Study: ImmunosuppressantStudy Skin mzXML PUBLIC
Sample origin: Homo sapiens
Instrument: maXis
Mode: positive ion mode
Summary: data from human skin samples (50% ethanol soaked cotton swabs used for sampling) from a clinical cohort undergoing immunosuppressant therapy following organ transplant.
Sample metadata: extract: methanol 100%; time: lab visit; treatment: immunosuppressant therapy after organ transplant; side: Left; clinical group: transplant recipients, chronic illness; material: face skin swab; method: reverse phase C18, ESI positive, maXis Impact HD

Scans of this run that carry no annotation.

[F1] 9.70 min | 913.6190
177.1122; 45
191.1064; 45
199.0965; 44
243.1180; 43
255.2322; 94
269.2504; 48
283.2628; 999
284.2650; 185
285.2733; 67
309.2762; 55
311.2948; 59
312.2748; 45
335.1819; 48
349.1812; 73
481.2625; 63
629.3932; 60
631.4246; 57
675.4624; 44
909.6707; 45
910.6449; 48
910.7025; 50
911.6465; 145

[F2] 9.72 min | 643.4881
101.0595; 57
109.0867; 42
151.1123; 75
187.1382; 46
211.0598; 43
233.1761; 49
301.1418; 161
303.1539; 49
305.1738; 50
317.1723; 999
318.1759; 234
329.2101; 46
333.1944; 44
345.2018; 122
348.2184; 45
353.2345; 43
357.2050; 96
358.2122; 44
361.2350; 171
419.2337; 47
641.9290; 53
643.4910; 222

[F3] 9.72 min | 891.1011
111.0800; 47
173.1328; 32
265.1408; 34
283.2620; 999
284.2678; 188
309.2761; 35
311.2910; 47
331.1696; 31
415.3366; 32
479.2508; 32
481.2653; 31
525.2878; 41
543.4393; 32
625.4391; 30
631.4092; 32
632.4322; 32
887.6646; 63
888.6556; 72

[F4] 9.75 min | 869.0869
95.0478; 38
133.0877; 75
135.0802; 45
177.1125; 63
207.1007; 35
255.2315; 123
256.2359; 72
269.2428; 42
283.2629; 999
284.2661; 390
285.2686; 57
311.2928; 43
312.2990; 82
481.2680; 38
539.4080; 35
581.4112; 47
583.4255; 66
585.3438; 34
631.4368; 46
865.7191; 36
866.6115; 42
866.7216; 38

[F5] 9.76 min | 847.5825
81.1032; 66
89.0623; 74
111.0800; 48
125.0937; 57
133.0892; 62
151.1125; 66
159.1164; 48
281.2435; 64
283.2635; 999
284.2672; 212
309.2786; 58
311.2986; 90
361.2340; 74
434.2365; 75
479.3035; 53
537.3613; 54
631.4480; 55
843.6178; 81
844.5929; 82
844.6453; 114
845.5273; 54
845.6217; 118

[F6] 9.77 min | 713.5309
149.0933; 63
207.1367; 60
217.1325; 61
225.1439; 71
311.2964; 63
361.2370; 63
373.2023; 90
375.2195; 60
385.2372; 60
399.2144; 61
401.2285; 999
402.2315; 250
403.2449; 128
429.2608; 103
431.2724; 71
459.3753; 60
596.6195; 67
709.5523; 60
710.5649; 103
711.4658; 81
711.5197; 97
713.5311; 415

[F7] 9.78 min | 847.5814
89.0587; 69
133.0853; 80
239.2406; 94
267.1587; 64
267.2075; 60
281.2468; 86
283.2627; 999
284.2050; 68
284.2694; 285
285.2649; 61
311.2971; 82
312.2966; 60
336.2206; 65
368.4282; 60
415.3331; 67
437.2470; 62
455.3322; 75
499.3095; 60
503.3884; 60
843.6110; 84
845.5995; 179
845.6342; 103

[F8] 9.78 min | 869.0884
95.0843; 139
113.0597; 59
151.1122; 76
167.1119; 74
167.9991; 56
255.2278; 94
257.0933; 57
269.2447; 64
283.2634; 999
284.2678; 461
285.2718; 87
327.2005; 70
388.2581; 63
453.9641; 57
499.3694; 78
533.9879; 60
555.3661; 78
635.3235; 66
685.4960; 66
865.6492; 97
866.6153; 88
866.6735; 62

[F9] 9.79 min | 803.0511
81.0818; 58
95.0848; 79
137.0525; 53
173.1515; 54
181.0849; 76
225.1152; 77
281.2410; 73
283.2640; 999
284.2677; 180
309.2784; 58
351.2150; 54
430.3409; 55
457.2502; 55
461.2575; 77
481.2583; 66
487.3042; 95
488.2968; 64
491.3036; 72
520.3386; 58
560.4277; 54
799.5948; 168
800.6084; 103

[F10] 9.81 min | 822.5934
89.0581; 58
133.0868; 73
167.1073; 72
177.1131; 58
177.1655; 58
195.1063; 59
199.2077; 64
255.2305; 257
267.1579; 66
269.2486; 120
283.2638; 999
284.2671; 180
297.2816; 57
305.1541; 57
311.2935; 154
396.2436; 58
440.2668; 57
445.2932; 82
455.3288; 68
580.3118; 55
762.5845; 58
819.5869; 130

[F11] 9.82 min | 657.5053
123.0411; 32
169.0930; 34
195.0988; 35
283.2640; 57
309.2907; 34
311.2939; 40
315.1540; 44
317.1723; 999
318.1780; 222
343.2207; 38
345.2039; 39
345.2480; 36
347.2200; 75
359.2216; 47
361.2369; 307
362.2368; 35
373.2365; 103
587.4607; 112
654.5430; 33
655.5043; 65
655.6060; 53
657.5043; 328

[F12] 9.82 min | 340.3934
195.1002; 64
225.1401; 58
296.3033; 78
340.3939; 999

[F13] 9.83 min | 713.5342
163.0902; 38
225.0684; 37
233.1570; 44
345.2392; 43
373.2007; 44
375.2103; 56
399.2061; 36
401.2304; 999
402.2345; 313
403.2415; 71
405.2478; 41
427.2468; 43
427.2758; 66
429.2923; 49
431.2762; 58
447.2686; 48
457.2888; 39
571.5032; 39
671.4590; 37
710.5596; 72
711.5513; 37
713.5319; 608

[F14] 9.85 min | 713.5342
224.1442; 31
269.1568; 34
283.2616; 34
401.2317; 999
402.2338; 302
403.2437; 52
431.2743; 36
587.4628; 37
711.5222; 48
713.5337; 617

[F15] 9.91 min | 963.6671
89.0613; 115
133.0880; 245
207.1073; 67
269.2424; 61
283.2671; 122
297.2841; 87
306.1646; 61
311.2961; 999
312.2999; 144
341.2135; 72
347.2359; 72
375.2179; 67
437.2436; 76
443.3739; 62
495.3327; 66
564.8837; 64
615.4872; 76
682.4292; 66
791.5582; 80
878.0410; 62
960.7216; 126
961.7188; 108

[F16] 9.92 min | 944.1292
133.0875; 133
207.1000; 183
221.1188; 110
269.2560; 133
283.2629; 335
284.2676; 125
311.2232; 128
311.2939; 999
312.3024; 371
331.1682; 131
403.2442; 120
437.2336; 115
544.3801; 110
629.4094; 112
631.4288; 118
632.4205; 157
660.4740; 146
826.6282; 110
884.6744; 120
940.6942; 204
941.6995; 661
944.1288; 884

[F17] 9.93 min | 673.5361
123.9466; 52
147.1211; 52
214.0864; 54
240.9654; 52
267.1283; 71
281.2415; 78
284.2632; 54
317.1772; 72
335.1859; 60
345.1953; 75
358.2093; 71
359.2210; 267
360.2192; 67
361.2365; 973
362.2402; 175
363.2559; 54
387.2557; 77
574.4615; 61
666.4184; 52
671.5177; 285
671.5752; 87
673.5369; 999

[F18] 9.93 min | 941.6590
111.1184; 73
133.0837; 147
261.1312; 71
263.1679; 76
283.2644; 326
284.2686; 160
305.1690; 75
311.2942; 999
312.3011; 106
319.2181; 78
349.1824; 84
355.3280; 86
383.0102; 71
389.2477; 71
487.3219; 71
627.3991; 104
629.4039; 162
747.5281; 97
826.6174; 101
937.5961; 110
938.7031; 110
939.6990; 199

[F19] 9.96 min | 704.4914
117.0899; 114
133.1041; 87
158.9646; 143
200.1165; 85
215.1418; 75
226.9505; 999
227.9544; 97
243.9413; 95
307.1960; 75
313.2002; 75
317.8783; 138
322.8959; 95
362.9284; 95
365.2223; 75
393.2287; 75
394.2482; 80
408.2734; 78
430.9131; 109
670.6949; 124
675.1376; 87
701.5278; 82
701.9750; 90
